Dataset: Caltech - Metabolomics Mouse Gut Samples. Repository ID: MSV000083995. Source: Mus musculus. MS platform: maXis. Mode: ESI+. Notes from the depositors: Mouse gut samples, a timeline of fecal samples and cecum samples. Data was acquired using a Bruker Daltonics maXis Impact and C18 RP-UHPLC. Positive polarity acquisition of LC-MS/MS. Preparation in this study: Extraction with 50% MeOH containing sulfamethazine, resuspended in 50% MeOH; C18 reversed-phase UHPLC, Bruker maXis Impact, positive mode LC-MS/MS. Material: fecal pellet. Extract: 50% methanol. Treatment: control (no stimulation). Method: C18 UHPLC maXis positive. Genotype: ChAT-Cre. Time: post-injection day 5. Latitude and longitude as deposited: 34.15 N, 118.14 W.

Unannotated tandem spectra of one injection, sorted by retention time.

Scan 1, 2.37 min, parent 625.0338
331.9536 15
351.9619 10
393.9695 28
413.9782 19
415.9722 20
455.9881 22
475.9940 27
477.9897 46
540.0066 129
541.0088 17
558.0168 40
622.0287 999
623.0323 192

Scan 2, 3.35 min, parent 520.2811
96.0437 33
107.0451 63
149.0601 70
178.0891 37
206.1164 999
207.1200 172
220.1337 193
221.1416 30
235.1446 39
277.1923 136
278.1891 31
425.2433 335
426.2449 168
427.2550 40
520.2791 506

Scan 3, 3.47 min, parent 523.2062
110.0715 149
116.0701 189
130.0849 168
151.0707 129
194.1162 558
206.1157 166
239.1385 999
240.1378 153
253.1661 136
266.1223 181
290.1912 134
333.1905 322
336.1867 236
337.1742 271
361.1869 355
379.1967 161
391.1433 153
396.2260 577
465.2301 196
466.2151 270

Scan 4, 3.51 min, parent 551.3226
116.0709 27
146.0810 80
182.0937 37
191.0324 31
191.0688 56
213.1599 53
234.1553 27
247.1281 118
248.1320 122
259.1649 39
263.1411 29
361.2639 31
387.2409 42
551.3235 999

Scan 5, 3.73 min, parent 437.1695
316.0637 55
321.0748 52
323.0863 52
348.0837 92
349.0735 161
366.0962 134
378.0970 999
379.1029 241
420.1478 390
421.1531 92

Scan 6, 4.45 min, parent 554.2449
455.3143 54
523.3038 76
536.2325 81
538.2378 57
551.3524 69
554.2447 999

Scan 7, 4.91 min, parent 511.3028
451.2423 72
468.2742 53
511.3049 999

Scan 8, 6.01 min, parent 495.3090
184.0727 47
431.2433 50
437.2581 168
438.2592 49
495.3081 999

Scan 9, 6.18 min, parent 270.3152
102.1258 36
184.2043 25
186.2206 356
187.2243 23
270.3157 999

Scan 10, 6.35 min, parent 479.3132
479.3127 999

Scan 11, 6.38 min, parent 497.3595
135.1160 75
175.1492 46
184.0755 99
203.1789 33
495.3071 999
497.3593 419

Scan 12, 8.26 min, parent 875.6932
449.2680 30
449.3398 999
450.3426 361
451.3468 48
467.3507 562
468.3066 27
468.3522 170

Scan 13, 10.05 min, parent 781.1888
73.0447 22
223.0607 72
225.0541 44
266.9939 32
281.0486 67
282.0581 24
283.0461 41
287.0139 34
288.0061 28
299.0621 63
300.0625 78
301.0637 45
341.0203 38
342.0168 25
355.0705 117
356.0709 114
357.0670 126
358.0646 40
359.0327 60
360.0237 33
361.0288 42
371.0997 37
372.0987 25
373.0954 46
374.0918 23
431.0726 31
447.1167 25
781.1878 999

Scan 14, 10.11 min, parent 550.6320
313.1856 53
550.6305 999

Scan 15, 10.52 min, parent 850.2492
73.0460 59
167.0547 47
223.0622 166
224.0641 62
225.0436 66
239.0941 45
266.9986 85
281.0515 155
285.0085 179
297.0813 74
299.0614 269
300.0639 61
341.0172 172
342.0179 89
355.0698 999
356.0706 342
357.0672 205
358.0667 69
359.0281 273
360.0245 57
371.1007 358
372.1014 99
373.0968 58
415.0386 49
429.0871 213
430.0894 81
431.0873 78
445.1205 84

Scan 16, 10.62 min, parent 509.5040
226.2186 92
253.2620 145
254.2470 988
255.2474 92
256.2600 82
271.2801 110
281.2946 159
282.2805 999
283.2831 145
299.3061 155
310.3080 126
318.7892 54

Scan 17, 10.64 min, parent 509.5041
225.2353 30
226.2162 189
227.2221 38
243.2398 47
253.2621 134
254.2469 999
255.2505 176
271.2722 128
272.2764 40
281.2946 120
282.2788 876
283.2818 189
284.2854 22
299.3057 134
300.3073 24
310.3098 215
311.3095 53
318.7889 39
327.3355 19
381.8050 18
509.5030 49

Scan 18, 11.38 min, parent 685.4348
559.5127 12
685.4355 999

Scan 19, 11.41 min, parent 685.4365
559.5175 17
685.4362 999

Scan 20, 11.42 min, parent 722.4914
439.2056 32
440.2110 12
495.2659 57
496.2668 45
551.3281 92
552.3297 31
559.5135 18
560.5177 16
607.3910 106
608.3937 57
663.4550 50
664.4541 44
665.4680 12
685.4344 999
686.4378 222

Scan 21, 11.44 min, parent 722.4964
495.2645 101
496.2843 50
551.3341 76
552.3352 55
559.5186 39
607.3975 71
608.3951 47
663.4548 63
664.4463 43
685.4368 999
686.4388 249

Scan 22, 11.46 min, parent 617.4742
125.9865 44
269.9326 54
331.9544 69
351.9639 51
353.9581 41
391.9771 61
393.9691 184
413.9786 66
415.9738 105
455.9868 158
457.9884 49
475.9974 77
477.9868 216
540.0051 741
558.0206 133
559.5166 999
560.5233 339
561.5242 79
615.5801 76

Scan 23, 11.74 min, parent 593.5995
309.3255 217
310.3113 999
311.3133 158
327.3387 211
328.3398 58
593.6001 54

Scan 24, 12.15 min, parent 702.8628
90.9756 58
158.9626 265
226.9506 999
227.9552 46
228.9566 19
294.9376 48
362.9262 169
430.9173 52
